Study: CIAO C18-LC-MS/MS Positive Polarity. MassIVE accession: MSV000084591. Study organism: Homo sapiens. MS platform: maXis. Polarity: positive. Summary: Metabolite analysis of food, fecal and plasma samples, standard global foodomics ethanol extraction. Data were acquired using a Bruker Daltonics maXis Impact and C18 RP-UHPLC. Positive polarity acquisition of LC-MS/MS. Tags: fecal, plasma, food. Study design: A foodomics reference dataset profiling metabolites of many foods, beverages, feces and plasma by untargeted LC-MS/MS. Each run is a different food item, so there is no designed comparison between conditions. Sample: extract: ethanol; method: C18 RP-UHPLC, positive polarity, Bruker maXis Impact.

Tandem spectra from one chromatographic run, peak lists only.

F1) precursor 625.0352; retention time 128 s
strong (>30%): 622.029
medium (5-30%): 540.006 623.032
weak (<5%): 393.972 413.978 415.974 455.988 475.994 477.990 558.018

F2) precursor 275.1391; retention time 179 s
strong (>30%): 187.052 230.058
medium (5-30%): 70.066 123.080 132.045 157.041 178.091 213.031 213.064 231.068

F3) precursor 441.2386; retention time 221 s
strong (>30%): 316.155
medium (5-30%): 243.126 317.157
weak (<5%): 123.043 126.092 244.129 255.098 298.143 299.129 318.165

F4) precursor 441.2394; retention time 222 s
strong (>30%): 316.155
medium (5-30%): 243.126 317.158
weak (<5%): 124.077 126.092 180.102 244.133 267.124 285.148 298.142

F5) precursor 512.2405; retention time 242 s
strong (>30%): 344.174
medium (5-30%): 209.078 251.121 267.120 269.133 329.148 343.166 345.175 509.273 512.239

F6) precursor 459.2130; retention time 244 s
strong (>30%): 166.087 334.129
medium (5-30%): 180.107 274.094 290.136 332.099 335.131
weak (<5%): 167.090 336.131 459.207

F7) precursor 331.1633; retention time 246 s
strong (>30%): 223.077 251.073 331.163
medium (5-30%): 122.097 147.046 159.116 183.063 206.077 210.115 237.091

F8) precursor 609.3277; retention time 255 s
strong (>30%): 343.166 344.173 609.325
medium (5-30%): 345.178 468.250 469.254 470.263 484.242 485.251 607.314

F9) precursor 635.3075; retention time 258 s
strong (>30%): 343.166
medium (5-30%): 344.170 466.235 510.224 635.307
weak (<5%): 319.166 345.173 467.240 511.230 512.231

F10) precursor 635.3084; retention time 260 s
strong (>30%): 343.166
medium (5-30%): 344.170 467.240 510.223 635.306
weak (<5%): 166.086 333.063 345.173 466.236 511.230

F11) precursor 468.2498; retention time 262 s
strong (>30%): 344.173
medium (5-30%): 285.160 343.167 345.176 468.251
weak (<5%): 180.103 271.146 283.145 286.165 346.179

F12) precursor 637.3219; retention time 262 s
strong (>30%): 343.166 344.174 637.323
medium (5-30%): 345.177 469.258 470.260 512.240
weak (<5%): 346.179 468.249 513.243
